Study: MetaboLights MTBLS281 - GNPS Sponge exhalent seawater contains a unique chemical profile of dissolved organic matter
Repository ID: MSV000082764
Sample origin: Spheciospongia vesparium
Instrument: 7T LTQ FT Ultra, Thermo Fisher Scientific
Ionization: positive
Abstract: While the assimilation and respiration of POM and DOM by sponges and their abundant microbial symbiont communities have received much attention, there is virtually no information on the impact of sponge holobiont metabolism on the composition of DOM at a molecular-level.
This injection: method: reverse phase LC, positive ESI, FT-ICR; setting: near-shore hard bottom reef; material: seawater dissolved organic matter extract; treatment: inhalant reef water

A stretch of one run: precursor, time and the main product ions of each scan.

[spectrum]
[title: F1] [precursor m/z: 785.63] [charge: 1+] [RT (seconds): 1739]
idx,m/z,интенсивность
1,371.2247,318
2,375.2616,285
3,395.9481,258
4,436.3116,154
5,475.1689,139
6,489.4611,393
7,509.3370,142
8,521.6819,184
9,526.9816,492
10,529.5366,336
11,537.8308,164
12,581.4616,142
13,603.3876,142
14,683.1579,694
15,719.0829,269
16,725.3871,240
17,727.5668,295
18,738.8349,319
19,743.2691,743
20,749.2352,437
21,766.8799,267
22,767.4813,999

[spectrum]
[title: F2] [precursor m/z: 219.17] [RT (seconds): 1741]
idx,m/z,интенсивность
1,109.0303,24
2,148.0026,45
3,150.0551,30
4,159.9681,34
5,161.0063,48
6,162.0193,39
7,163.1163,30
8,173.0792,36
9,174.0831,78
10,175.0986,68
11,176.1210,60
12,177.0579,168
13,177.9258,160
14,188.0880,59
15,189.1540,117
16,190.0514,33
17,191.0840,147
18,192.2450,33
19,201.0271,239
20,202.0602,229
21,203.0662,999
22,204.2058,44

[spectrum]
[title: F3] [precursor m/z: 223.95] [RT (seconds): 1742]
idx,m/z,интенсивность
1,124.0007,106
2,137.9479,83
3,150.0448,91
4,163.0917,151
5,164.0249,267
6,165.0691,274
7,166.0405,108
8,167.1409,124
9,168.1381,144
10,177.0438,168
11,178.1553,216
12,179.0911,320
13,180.0605,205
14,181.1293,201
15,182.0475,282
16,182.8806,581
17,193.0652,82
18,195.0952,251
19,196.0255,245
20,205.0335,999
21,206.0456,985
22,207.0581,425

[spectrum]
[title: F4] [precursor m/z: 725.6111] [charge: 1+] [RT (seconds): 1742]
idx,m/z,интенсивность
1,347.4107,38
2,381.0845,41
3,427.2839,30
4,431.1287,999
5,439.2016,47
6,442.2320,30
7,445.2773,33
8,449.2694,112
9,472.4107,65
10,473.1931,82
11,527.4011,33
12,579.4084,64
13,587.7079,67
14,603.5900,34
15,607.9843,31
16,630.5467,40
17,678.8887,30
18,681.4673,100
19,683.0253,42
20,689.2463,62
21,706.7062,79
22,707.4623,243

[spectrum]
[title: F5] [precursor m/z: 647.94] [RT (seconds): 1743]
idx,m/z,интенсивность
1,311.0859,116
2,314.2341,124
3,325.0838,100
4,333.1811,207
5,358.2162,106
6,361.1848,132
7,367.2569,154
8,368.7007,161
9,375.1823,111
10,391.3434,105
11,397.2534,129
12,406.0319,120
13,475.4052,106
14,484.5321,99
15,519.2792,117
16,579.0768,132
17,587.1911,152
18,601.4164,137
19,603.4724,99
20,611.8204,116
21,629.3882,999
22,630.4538,391

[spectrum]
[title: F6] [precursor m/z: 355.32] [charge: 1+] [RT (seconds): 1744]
idx,m/z,интенсивность
1,128.9518,25
2,295.2177,74
3,296.1678,56
4,313.2361,999
5,314.1960,623
6,331.1046,277
7,332.0389,161
8,337.1473,38
9,338.1075,27

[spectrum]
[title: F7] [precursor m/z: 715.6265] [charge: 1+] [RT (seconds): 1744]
idx,m/z,интенсивность
1,325.3497,345
2,352.2864,339
3,403.0061,286
4,405.2740,299
5,419.1158,288
6,459.2358,295
7,542.1264,452
8,556.0523,388
9,587.4582,299
10,597.4815,246
11,603.5520,361
12,639.4727,242
13,642.4684,233
14,656.8475,999
15,657.4312,344
16,671.0842,381
17,672.2852,286
18,679.1662,293
19,679.8904,260
20,688.4402,289
21,697.2255,913
22,706.6075,420

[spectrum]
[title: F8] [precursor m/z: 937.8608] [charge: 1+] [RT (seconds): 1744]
idx,m/z,интенсивность
1,345.2876,285
2,417.3556,570
3,429.0717,300
4,430.8961,999
5,473.9731,271
6,605.5084,193
7,606.5609,224
8,629.7533,305
9,642.3903,476
10,645.5881,257
11,646.9115,308
12,669.1040,304
13,685.7854,195
14,708.5144,230
15,760.3181,242
16,802.6207,611
17,853.3428,192
18,878.2197,273
19,892.0299,270
20,899.8384,376
21,902.0856,798
22,920.4547,291

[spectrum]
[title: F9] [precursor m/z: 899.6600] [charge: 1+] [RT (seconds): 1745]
idx,m/z,интенсивность
1,256.3229,233
2,274.3170,242
3,376.3794,213
4,386.1648,263
5,411.2587,257
6,427.4058,191
7,549.4525,237
8,592.0852,227
9,601.4265,194
10,602.7873,292
11,680.1899,183
12,695.7154,272
13,709.4530,215
14,735.4611,230
15,760.0897,184
16,788.9803,291
17,795.1857,258
18,803.4170,241
19,815.2378,166
20,853.1114,173
21,870.5601,282
22,881.2958,999

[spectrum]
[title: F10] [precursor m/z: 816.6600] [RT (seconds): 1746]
idx,m/z,интенсивность
1,342.2470,74
2,391.7391,87
3,425.3052,79
4,492.4860,84
5,506.2762,114
6,607.2356,127
7,625.1035,101
8,647.3477,80
9,652.2332,106
10,679.7959,81
11,697.6273,88
12,728.7028,81
13,758.4568,999
14,770.6251,82
15,772.0986,83
16,774.3839,366
17,786.2559,83
18,787.0043,89
19,796.7807,96
20,798.1684,251
21,799.1205,77
22,799.9017,114

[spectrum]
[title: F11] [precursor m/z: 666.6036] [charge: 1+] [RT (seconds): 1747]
idx,m/z,интенсивность
1,224.0485,455
2,341.1826,347
3,359.0533,667
4,418.9911,415
5,422.3639,448
6,520.2824,523
7,530.6451,645
8,544.4325,523
9,550.5388,999
10,602.4794,610
11,605.1851,370
12,606.3370,742
13,610.2245,348
14,620.2387,731
15,620.9161,481
16,622.0475,601
17,623.1627,971
18,639.5808,645
19,643.1657,363
20,648.2260,908
21,648.9844,681
22,649.5392,571

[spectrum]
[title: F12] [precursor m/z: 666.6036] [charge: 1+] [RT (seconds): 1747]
idx,m/z,интенсивность
1,304.1330,197
2,311.9290,204
3,317.2314,290
4,446.2077,258
5,470.1317,307
6,484.3755,198
7,493.2124,459
8,536.3484,181
9,538.9746,236
10,571.2463,185
11,582.7531,309
12,594.3782,384
13,598.6011,197
14,604.7527,390
15,609.1136,797
16,620.7405,593
17,623.3989,999
18,624.4490,341
19,625.1489,193
20,631.3867,471
21,649.1438,940
22,650.3285,462

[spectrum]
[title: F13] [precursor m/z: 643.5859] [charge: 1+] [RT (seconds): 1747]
idx,m/z,интенсивность
1,367.2590,104
2,369.2349,193
3,427.3163,141
4,439.1786,191
5,450.9112,113
6,453.2043,110
7,497.2294,115
8,508.2455,102
9,557.7892,125
10,563.2084,166
11,596.6306,160
12,597.3203,161
13,598.3167,185
14,599.2574,154
15,599.8903,159
16,600.4399,140
17,607.5455,183
18,613.2342,106
19,615.3089,108
20,625.2361,999
21,626.2341,582
22,626.9514,111

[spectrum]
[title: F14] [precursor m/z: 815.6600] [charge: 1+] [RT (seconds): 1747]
idx,m/z,интенсивность
1,357.1462,70
2,427.1458,68
3,486.1267,113
4,491.3468,67
5,519.3246,200
6,521.3390,69
7,530.4795,59
8,574.9681,90
9,620.2104,110
10,631.1451,69
11,682.6732,109
12,683.2899,189
13,725.6570,193
14,728.0362,77
15,755.0955,151
16,757.3016,999
17,769.4312,59
18,773.1722,190
19,773.7128,93
20,775.2540,92
21,796.3957,100
22,799.3993,131

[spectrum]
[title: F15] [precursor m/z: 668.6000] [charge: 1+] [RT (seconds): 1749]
idx,m/z,интенсивность
1,332.3757,199
2,411.1440,342
3,412.4120,189
4,448.2969,215
5,492.0937,269
6,493.3244,237
7,500.3718,212
8,522.9872,255
9,532.1291,233
10,537.2261,233
11,551.2911,237
12,557.0504,266
13,600.9737,428
14,607.1315,490
15,609.3464,223
16,611.8637,386
17,623.1626,231
18,624.2648,247
19,627.2125,461
20,633.3522,308
21,650.3624,999
22,651.2834,776

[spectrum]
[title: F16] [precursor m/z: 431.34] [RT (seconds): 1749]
idx,m/z,интенсивность
1,178.9982,38
2,257.0007,40
3,271.0920,30
4,294.9340,41
5,314.9178,63
6,329.1316,30
7,343.1237,40
8,360.3425,29
9,362.8219,275
10,363.7867,26
11,370.6716,49
12,371.4018,118
13,372.2284,28
14,373.0075,74
15,385.0502,27
16,386.2399,41
17,387.1263,81
18,387.9569,44
19,395.0987,45
20,404.3639,67
21,413.2395,999
22,414.1973,223

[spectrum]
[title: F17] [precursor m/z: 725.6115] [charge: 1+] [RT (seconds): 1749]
idx,m/z,интенсивность
1,384.9454,163
2,411.2888,195
3,431.0667,523
4,431.9851,999
5,432.8779,192
6,445.1683,151
7,474.0159,170
8,475.5324,180
9,503.3040,145
10,538.2458,202
11,558.5560,197
12,592.2928,154
13,657.9079,151
14,665.1571,187
15,666.1652,231
16,666.8948,218
17,680.3075,340
18,682.1973,283
19,683.2571,334
20,696.7615,290
21,699.9020,172
22,708.3031,503

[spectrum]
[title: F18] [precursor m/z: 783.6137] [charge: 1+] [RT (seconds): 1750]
idx,m/z,интенсивность
1,324.8298,86
2,357.3970,116
3,443.3045,98
4,448.1286,125
5,477.2695,83
6,481.0724,93
7,483.3640,79
8,507.2655,79
9,527.3041,134
10,543.2143,109
11,550.2444,81
12,598.4994,116
13,646.7943,119
14,661.2539,153
15,664.6194,103
16,665.3251,556
17,666.6813,217
18,701.5242,96
19,711.4946,89
20,725.5883,157
21,739.5121,314
22,765.3878,999

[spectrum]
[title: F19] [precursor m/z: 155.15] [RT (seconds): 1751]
idx,m/z,интенсивность
1,72.9295,999
2,95.9609,28
3,112.1390,29
4,112.9257,66
5,123.1655,25
6,127.1422,32
7,136.9938,86
8,138.0045,55
9,140.1543,24

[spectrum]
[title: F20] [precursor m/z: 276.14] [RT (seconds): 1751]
idx,m/z,интенсивность
1,164.1689,53
2,202.1057,66
3,203.0571,68
4,204.1957,75
5,206.0860,64
6,216.0512,211
7,217.0544,194
8,218.2021,135
9,220.1795,71
10,230.1423,188
11,231.1319,64
12,232.0731,131
13,233.2248,119
14,234.1101,123
15,235.2036,53
16,240.2017,67
17,245.9863,56
18,247.1290,74
19,248.0723,239
20,258.0684,999
21,259.0675,271
22,261.2073,88

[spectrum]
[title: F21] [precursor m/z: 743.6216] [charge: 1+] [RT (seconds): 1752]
idx,m/z,интенсивность
1,266.2774,111
2,276.9884,117
3,289.2082,177
4,314.1791,121
5,365.0779,126
6,389.2468,108
7,413.1983,128
8,414.4313,139
9,437.4464,130
10,480.4799,111
11,551.2335,106
12,617.2640,206
13,697.8125,384
14,700.1683,255
15,700.7997,133
16,701.3906,220
17,707.6093,122
18,708.7562,176
19,712.2416,121
20,726.3873,999
21,727.3148,636
22,727.9578,114

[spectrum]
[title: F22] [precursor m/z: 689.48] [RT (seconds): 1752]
idx,m/z,интенсивность
1,351.1937,370
2,365.2794,145
3,371.1538,135
4,375.2231,119
5,428.2892,109
6,441.2299,111
7,443.2335,116
8,447.7099,115
9,499.2437,143
10,523.8768,190
11,562.4836,123
12,567.4281,113
13,631.3152,191
14,640.6227,112
15,641.1584,116
16,644.5239,162
17,645.3683,613
18,653.2905,172
19,661.5242,153
20,662.0627,227
21,671.2729,999
22,672.3242,119

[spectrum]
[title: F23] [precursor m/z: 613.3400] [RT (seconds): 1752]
idx,m/z,интенсивность
1,262.2248,227
2,284.1432,399
3,315.2419,208
4,427.2100,170
5,453.2354,166
6,495.3633,224
7,500.2333,201
8,501.6800,370
9,511.0985,205
10,535.4318,208
11,543.7764,183
12,552.2248,361
13,553.0753,190
14,567.1273,484
15,569.1968,752
16,570.3836,327
17,583.0768,256
18,594.4411,318
19,595.3193,999
20,596.4612,375
21,597.2963,245
22,599.2613,183

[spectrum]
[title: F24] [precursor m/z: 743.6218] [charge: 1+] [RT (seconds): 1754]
idx,m/z,интенсивность
1,351.3405,97
2,352.9883,107
3,389.3325,116
4,444.7401,129
5,457.3665,120
6,464.0492,95
7,486.3512,144
8,489.4086,95
9,491.3634,104
10,526.8667,119
11,549.6473,115
12,576.1790,92
13,675.3762,278
14,675.9917,205
15,683.3779,157
16,684.2828,162
17,699.3526,248
18,700.4034,113
19,713.4639,135
20,715.3954,195
21,725.2964,999
22,727.3342,254

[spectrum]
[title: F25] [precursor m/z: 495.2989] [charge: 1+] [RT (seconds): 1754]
idx,m/z,интенсивность
1,200.9878,116
2,300.2431,88
3,375.1461,178
4,406.9919,175
5,422.4076,104
6,423.4034,194
7,424.2723,115
8,435.0385,243
9,436.3270,136
10,437.2956,257
11,438.2754,95
12,439.1078,179
13,449.2690,208
14,450.4234,127
15,451.2415,663
16,452.2226,255
17,453.1728,181
18,459.0598,150
19,467.0349,242
20,468.3202,149
21,477.1520,999
22,478.0671,531

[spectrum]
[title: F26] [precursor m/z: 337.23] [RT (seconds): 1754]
idx,m/z,интенсивность
1,205.9640,67
2,252.2177,64
3,257.1813,67
4,266.1560,70
5,267.2467,74
6,273.2450,66
7,275.2484,119
8,277.2168,79
9,278.2331,192
10,279.0480,163
11,281.0316,88
12,291.1435,107
13,292.1182,113
14,293.1468,235
15,294.0474,159
16,295.0760,178
17,296.0460,180
18,301.1104,173
19,309.1142,270
20,310.1897,125
21,319.1746,999
22,320.1532,402

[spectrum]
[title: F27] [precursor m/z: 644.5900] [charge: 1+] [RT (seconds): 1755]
idx,m/z,интенсивность
1,267.0240,155
2,332.1908,198
3,361.2974,185
4,418.1447,142
5,431.2333,155
6,456.1769,171
7,480.2244,328
8,498.3014,230
9,500.9772,168
10,517.9793,190
11,541.4562,274
12,560.2249,154
13,564.3256,173
14,576.2102,178
15,598.2658,254
16,599.0887,282
17,600.0978,283
18,601.3293,440
19,616.1095,148
20,626.2929,999
21,626.8734,151
22,627.5955,343

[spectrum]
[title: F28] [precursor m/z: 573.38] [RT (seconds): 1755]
idx,m/z,интенсивность
1,181.1790,83
2,228.8189,78
3,373.1454,108
4,437.0697,103
5,469.2508,110
6,485.2381,84
7,488.2675,94
8,489.1680,660
9,505.1254,148
10,511.3539,337
11,513.1537,80
12,519.5493,109
13,527.0950,111
14,529.1290,202
15,530.2436,336
16,531.0724,289
17,531.9312,109
18,546.3441,83
19,554.2675,101
20,555.1813,999
21,556.3416,239
22,558.2807,114

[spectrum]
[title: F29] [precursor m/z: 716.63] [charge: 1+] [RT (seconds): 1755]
idx,m/z,интенсивность
1,212.8481,262
2,319.3898,343
3,368.9543,275
4,449.1139,322
5,451.2506,262
6,453.1539,343
7,470.2882,371
8,550.9780,299
9,570.3887,370
10,575.4457,999
11,582.4642,334
12,596.5107,381
13,631.3679,297
14,644.6800,285
15,647.6452,641
16,654.1891,289
17,655.6089,292
18,658.3176,543
19,667.3998,307
20,669.7606,534
21,698.4950,700
22,708.2347,312

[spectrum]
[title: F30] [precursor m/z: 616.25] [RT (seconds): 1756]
idx,m/z,интенсивность
1,361.1367,189
2,371.2829,149
3,384.1570,158
4,398.2444,159
5,414.1688,154
6,445.0799,200
7,447.9741,430
8,459.2253,157
9,486.3449,286
10,501.2113,196
11,548.1839,252
12,553.1844,325
13,557.4729,268
14,569.8730,283
15,570.3846,433
16,571.0707,399
17,572.2384,287
18,587.0733,147
19,587.7745,244
20,597.3111,999
21,598.1877,647
22,599.0071,749

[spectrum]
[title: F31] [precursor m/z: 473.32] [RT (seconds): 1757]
idx,m/z,интенсивность
1,361.1447,252
2,411.0860,21
3,413.2241,156
4,417.1560,999
5,427.2511,42
6,429.1989,49
7,430.6685,23
8,431.2925,189
9,455.2769,90
10,456.1861,50

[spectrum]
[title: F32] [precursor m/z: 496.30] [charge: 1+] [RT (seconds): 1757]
idx,m/z,интенсивность
1,292.9401,78
2,350.0770,93
3,407.0724,101
4,414.1075,95
5,424.2057,84
6,428.0568,144
7,435.2866,70
8,436.2324,93
9,440.0534,74
10,450.0753,160
11,451.1525,92
12,452.2991,301
13,453.2071,453
14,454.3862,102
15,460.3743,80
16,461.3522,99
17,466.2119,111
18,467.7441,125
19,468.2639,101
20,469.1468,154
21,478.2570,999
22,479.3002,239

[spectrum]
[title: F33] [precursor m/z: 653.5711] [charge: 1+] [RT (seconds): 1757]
idx,m/z,интенсивность
1,200.9405,240
2,311.0377,222
3,352.2333,244
4,355.2617,208
5,369.2160,257
6,372.8966,367
7,383.3546,999
8,397.1475,273
9,398.3112,244
10,425.9477,241
11,569.1980,309
12,586.1685,347
13,594.3584,275
14,595.1571,227
15,608.7665,404
16,609.7852,477
17,610.5974,247
18,611.4694,431
19,618.2972,428
20,626.2309,406
21,636.4755,915
22,637.4562,308

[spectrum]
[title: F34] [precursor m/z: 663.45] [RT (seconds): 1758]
idx,m/z,интенсивность
1,495.3276,43
2,535.2394,30
3,543.3906,482
4,544.3331,173
5,551.2859,512
6,583.1428,28
7,595.1970,62
8,607.2084,999
9,618.9323,53
10,627.0074,26
11,631.2209,43
12,645.5626,88
13,646.2720,35

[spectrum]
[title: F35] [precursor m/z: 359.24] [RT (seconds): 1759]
idx,m/z,интенсивность
1,185.1678,88
2,228.1835,87
3,245.0919,106
4,274.1245,84
5,288.1874,84
6,294.9020,85
7,297.1858,82
8,299.1454,142
9,300.1133,200
10,301.0988,189
11,313.1961,143
12,314.2225,177
13,315.1483,272
14,316.1332,252
15,317.1527,165
16,318.0992,92
17,329.2882,96
18,331.1982,226
19,332.1875,305
20,340.3533,199
21,341.1745,999
22,342.1880,583

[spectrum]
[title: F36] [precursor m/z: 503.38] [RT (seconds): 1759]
idx,m/z,интенсивность
1,193.1318,74
2,206.9998,81
3,301.2014,77
4,342.9969,75
5,357.2152,82
6,393.3036,71
7,397.4147,77
8,434.6628,113
9,442.4352,92
10,443.1370,92
11,444.2390,111
12,445.1303,314
13,458.0846,82
14,459.2979,217
15,460.1588,171
16,461.2164,140
17,467.1851,149
18,474.9832,88
19,476.4111,105
20,485.1642,999
21,486.2735,539
22,487.1500,870

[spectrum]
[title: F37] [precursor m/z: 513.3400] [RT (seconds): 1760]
idx,m/z,интенсивность
1,273.1923,237
2,385.1858,185
3,399.2538,147
4,427.5028,175
5,436.4243,159
6,439.3472,184
7,441.3755,169
8,444.8947,200
9,451.3343,206
10,453.3959,453
11,454.3076,225
12,467.0552,371
13,468.3524,246
14,469.3242,780
15,470.0703,405
16,472.3590,269
17,473.3514,163
18,477.2262,149
19,485.3191,253
20,494.6884,468
21,495.2784,999
22,496.2857,674

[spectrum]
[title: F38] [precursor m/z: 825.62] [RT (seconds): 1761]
idx,m/z,интенсивность
1,333.2878,444
2,353.1201,336
3,384.9165,336
4,456.9217,344
5,487.5718,317
6,501.2088,466
7,523.2487,457
8,533.1505,613
9,544.9071,537
10,554.3752,368
11,569.5850,568
12,591.3470,382
13,604.9655,333
14,656.2269,332
15,679.3227,589
16,689.9020,349
17,757.0291,320
18,762.8060,453
19,779.1736,562
20,788.6974,645
21,797.1816,348
22,807.5072,999

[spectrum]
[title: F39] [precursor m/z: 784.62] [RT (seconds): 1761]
idx,m/z,интенсивность
1,366.0931,110
2,392.2099,140
3,400.4232,119
4,416.3593,118
5,428.2600,120
6,459.1752,216
7,547.2209,113
8,571.2695,149
9,590.5574,200
10,609.3809,198
11,648.0276,154
12,666.4305,241
13,668.4999,324
14,684.4183,144
15,724.4607,638
16,726.4205,111
17,735.9923,115
18,738.0870,299
19,741.2657,140
20,764.7535,189
21,766.2184,999
22,766.7184,719

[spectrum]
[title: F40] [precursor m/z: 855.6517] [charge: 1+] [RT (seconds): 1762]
idx,m/z,интенсивность
1,279.1563,209
2,291.2533,178
3,436.2894,218
4,464.0932,193
5,474.3254,167
6,476.2485,231
7,477.1501,193
8,529.6817,239
9,535.0380,271
10,558.3437,230
11,560.3988,215
12,563.5402,299
13,605.4702,184
14,751.4673,151
15,779.6868,383
16,793.3961,300
17,797.0148,149
18,811.1679,332
19,823.4563,198
20,837.2835,999
21,838.5655,175
22,845.9076,241

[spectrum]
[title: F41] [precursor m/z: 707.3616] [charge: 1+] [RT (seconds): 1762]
idx,m/z,интенсивность
1,587.4266,999
2,588.4904,24
3,661.3114,27
4,663.0707,25
5,688.7586,28
6,689.5254,62
7,690.3278,21

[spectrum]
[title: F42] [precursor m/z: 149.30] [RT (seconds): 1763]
idx,m/z,интенсивность
1,93.0189,120
2,94.0231,72
3,95.9895,97
4,105.1392,111
5,106.9700,167
6,107.9037,999
7,120.9392,507
8,122.0658,100
9,127.8941,195
10,131.0164,104
11,132.0963,371
12,132.9136,62
13,139.8366,54
14,141.1674,54

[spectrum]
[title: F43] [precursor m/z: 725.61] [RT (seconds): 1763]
idx,m/z,интенсивность
1,349.3076,68
2,352.9451,55
3,375.2979,84
4,377.3325,70
5,430.9516,999
6,445.2766,72
7,447.1104,78
8,448.9694,166
9,465.2173,54
10,473.2860,114
11,532.9507,72
12,560.6006,58
13,562.9286,76
14,579.3121,84
15,587.7926,54
16,600.1235,66
17,641.1396,63
18,681.2347,164
19,683.3005,64
20,689.2845,61
21,695.3623,62
22,707.3192,338

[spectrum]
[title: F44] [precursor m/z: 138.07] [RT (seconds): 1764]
idx,m/z,интенсивность
1,55.0137,68
2,55.9449,177
3,69.0407,171
4,81.8899,82
5,83.0073,62
6,93.9652,32
7,94.8935,45
8,95.9314,999
9,108.9269,96
10,109.9709,865
11,111.0299,423
12,120.0436,402
13,120.8953,634
14,122.0611,30
15,122.8888,183
16,124.1239,252
17,128.8953,148

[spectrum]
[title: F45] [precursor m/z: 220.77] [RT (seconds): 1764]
idx,m/z,интенсивность
1,138.0193,65
2,149.0846,65
3,149.8966,76
4,151.0715,83
5,160.9877,155
6,162.0847,167
7,163.0273,147
8,164.0813,115
9,174.1004,72
10,174.9734,172
11,176.0512,223
12,176.9658,180
13,178.0324,365
14,178.9879,289
15,180.0315,155
16,190.2227,131
17,191.1246,72
18,192.1409,254
19,193.1636,163
20,202.0208,732
21,203.1235,999
22,204.0662,587

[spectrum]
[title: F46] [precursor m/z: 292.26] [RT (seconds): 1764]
idx,m/z,интенсивность
1,179.0774,26
2,206.1584,27
3,207.0367,25
4,219.0837,999
5,220.0610,38
6,230.1711,32
7,232.0657,76
8,233.0334,57
9,234.0811,40
10,246.1118,61
11,247.0691,50
12,248.2206,79
13,249.0646,39
14,250.1011,43
15,251.0895,28
16,251.9918,28
17,260.1075,24
18,264.0589,80
19,265.1513,41
20,274.1212,390
21,275.0938,123
22,276.1058,24

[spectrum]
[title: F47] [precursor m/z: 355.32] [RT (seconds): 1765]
idx,m/z,интенсивность
1,128.9926,32
2,295.2191,91
3,296.1991,86
4,311.1955,25
5,313.1133,999
6,314.1584,918
7,331.1095,327
8,332.1115,190
9,337.1599,68
10,338.1146,43

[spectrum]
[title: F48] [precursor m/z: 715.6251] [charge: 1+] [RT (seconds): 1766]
idx,m/z,интенсивность
1,319.2265,203
2,361.2102,316
3,370.1152,185
4,375.3654,222
5,419.0958,213
6,442.1156,361
7,468.1659,174
8,553.1996,175
9,569.1156,424
10,621.1366,162
11,653.4697,151
12,655.4865,154
13,657.2715,316
14,669.0502,410
15,670.8505,224
16,673.1296,219
17,678.5231,181
18,679.2624,210
19,687.5093,203
20,688.1959,196
21,697.2985,999
22,698.1720,448

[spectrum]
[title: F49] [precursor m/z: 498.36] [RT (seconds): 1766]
idx,m/z,интенсивность
1,246.2105,26
2,281.0478,26
3,303.1172,31
4,330.3805,25
5,396.1392,35
6,411.2501,33
7,425.4079,37
8,436.1346,26
9,437.2667,32
10,438.2726,999
11,440.2319,38
12,441.1790,36
13,442.0388,40
14,452.0365,84
15,454.2906,100
16,455.1298,103
17,462.2785,38
18,468.2295,40
19,470.0965,69
20,471.3667,64
21,480.2080,607
22,481.2792,189

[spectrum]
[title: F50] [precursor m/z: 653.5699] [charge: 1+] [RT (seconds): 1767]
idx,m/z,интенсивность
1,292.9433,111
2,313.2560,141
3,332.9076,112
4,341.1333,134
5,371.2335,160
6,383.2312,999
7,389.3338,157
8,401.0624,113
9,507.0774,121
10,517.7902,107
11,521.2587,130
12,535.1698,124
13,565.3859,104
14,584.7385,158
15,585.5016,107
16,593.1794,107
17,606.8126,186
18,609.2015,246
19,610.2202,226
20,615.2757,120
21,635.2476,761
22,636.1796,463

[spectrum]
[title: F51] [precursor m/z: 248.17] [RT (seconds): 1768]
idx,m/z,интенсивность
1,162.0718,83
2,164.0631,54
3,174.1297,54
4,175.0579,62
5,176.1058,60
6,178.0302,100
7,187.9975,141
8,189.2021,145
9,190.0344,112
10,192.2026,88
11,202.0266,173
12,203.1961,107
13,203.9559,140
14,205.0802,143
15,206.0174,304
16,207.0497,100
17,217.9759,64
18,219.2392,142
19,220.1443,197
20,230.1607,999
21,231.0788,373
22,233.1511,72

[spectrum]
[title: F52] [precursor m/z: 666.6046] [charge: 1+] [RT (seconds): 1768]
idx,m/z,интенсивность
1,400.1538,192
2,418.8741,273
3,464.0508,190
4,511.3588,263
5,512.5424,300
6,520.2664,195
7,553.4897,326
8,602.3003,999
9,607.4205,272
10,608.2287,185
11,619.9448,370
12,621.0408,463
13,621.9109,215
14,622.4857,533
15,623.2479,293
16,625.3541,209
17,630.3329,395
18,633.9885,216
19,638.2517,194
20,647.8834,184
21,648.4277,378
22,649.1923,597

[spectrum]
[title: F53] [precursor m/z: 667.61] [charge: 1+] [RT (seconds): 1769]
idx,m/z,интенсивность
1,261.2184,265
2,355.0718,385
3,370.3253,281
4,384.2405,485
5,410.9434,267
6,458.1600,369
7,491.2415,506
8,495.0841,547
9,530.7022,302
10,531.2628,709
11,539.2565,476
12,540.3547,321
13,563.4399,302
14,578.5504,526
15,610.3922,341
16,610.9062,497
17,620.9906,646
18,623.3160,846
19,625.0393,690
20,631.3646,341
21,649.0959,987
22,650.3306,999

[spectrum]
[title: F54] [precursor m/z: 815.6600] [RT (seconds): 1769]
idx,m/z,интенсивность
1,290.8340,46
2,416.8562,91
3,451.2934,63
4,497.2416,42
5,516.0611,73
6,519.3334,84
7,527.3469,55
8,573.5113,59
9,649.6619,74
10,669.5013,71
11,699.8577,49
12,725.5988,85
13,730.5663,44
14,746.5815,74
15,755.5865,95
16,757.3530,999
17,769.2416,76
18,770.8114,77
19,773.2993,254
20,774.8656,76
21,797.1676,73
22,798.2846,45

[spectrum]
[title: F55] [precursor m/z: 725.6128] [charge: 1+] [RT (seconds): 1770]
idx,m/z,интенсивность
1,348.1683,191
2,383.2545,136
3,390.1555,131
4,418.1698,180
5,431.0480,981
6,432.1936,999
7,449.2195,184
8,477.0464,129
9,491.2207,246
10,564.5108,141
11,577.3194,178
12,589.6963,213
13,641.8210,320
14,646.3635,161
15,657.8467,304
16,680.0062,254
17,682.5897,128
18,683.7740,190
19,689.7657,125
20,707.9672,469
21,708.5403,124
22,709.2517,169

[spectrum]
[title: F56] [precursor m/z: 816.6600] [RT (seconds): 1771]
idx,m/z,интенсивность
1,283.2451,70
2,385.3046,85
3,423.7158,79
4,490.4523,145
5,506.0811,66
6,512.0596,68
7,572.0417,125
8,589.2654,127
9,662.9926,69
10,726.4131,115
11,736.7706,206
12,746.3210,88
13,747.9341,252
14,749.1376,67
15,756.3478,78
16,758.2813,999
17,763.2542,82
18,774.0634,79
19,774.6569,131
20,784.4799,114
21,799.4391,87
22,800.2924,151

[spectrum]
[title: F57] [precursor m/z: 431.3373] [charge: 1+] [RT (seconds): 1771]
idx,m/z,интенсивность
1,294.9679,44
2,301.1201,35
3,329.1414,36
4,335.2384,34
5,344.2639,48
6,359.2030,45
7,362.7566,427
8,369.1362,39
9,371.1964,77
10,372.2494,66
11,373.1874,50
12,385.4102,75
13,386.1431,70
14,387.1816,143
15,388.1410,51
16,388.9565,34
17,395.2284,81
18,401.0959,35
19,403.0745,61
20,403.8371,72
21,413.3351,999
22,414.0973,203

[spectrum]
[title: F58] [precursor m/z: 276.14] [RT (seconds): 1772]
idx,m/z,интенсивность
1,188.1837,56
2,189.1155,63
3,190.2149,123
4,202.0921,90
5,204.1582,77
6,214.0527,87
7,215.1230,53
8,216.0454,130
9,217.1559,162
10,218.0506,116
11,230.1763,153
12,231.1797,74
13,232.1461,208
14,233.0857,78
15,234.0297,214
16,244.1694,71
17,246.0893,121
18,247.2211,109
19,248.1831,296
20,258.0831,999
21,259.1344,289
22,261.1144,52

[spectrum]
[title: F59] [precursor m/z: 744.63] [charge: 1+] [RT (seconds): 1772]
idx,m/z,интенсивность
1,355.9853,328
2,382.1976,315
3,403.0562,290
4,420.3194,524
5,431.0388,280
6,485.2807,278
7,516.3951,592
8,556.3743,308
9,572.6116,432
10,596.6659,275
11,597.9677,350
12,624.9617,416
13,632.2062,382
14,659.2380,704
15,676.4312,999
16,682.2356,518
17,697.7538,289
18,726.0031,730
19,726.6425,938
20,727.2807,505
21,728.1717,377
22,744.6374,450

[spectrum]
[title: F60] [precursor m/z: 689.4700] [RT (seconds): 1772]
idx,m/z,интенсивность
1,325.2233,208
2,357.1462,207
3,359.1578,239
4,375.0708,416
5,387.2325,219
6,421.3868,206
7,428.3268,210
8,465.4105,245
9,515.1682,214
10,544.4764,224
11,562.1753,237
12,587.2379,236
13,601.5770,280
14,606.5372,199
15,621.0588,450
16,627.2436,208
17,642.6544,217
18,643.2162,502
19,645.2208,999
20,659.7283,225
21,671.2689,788
22,672.3280,198
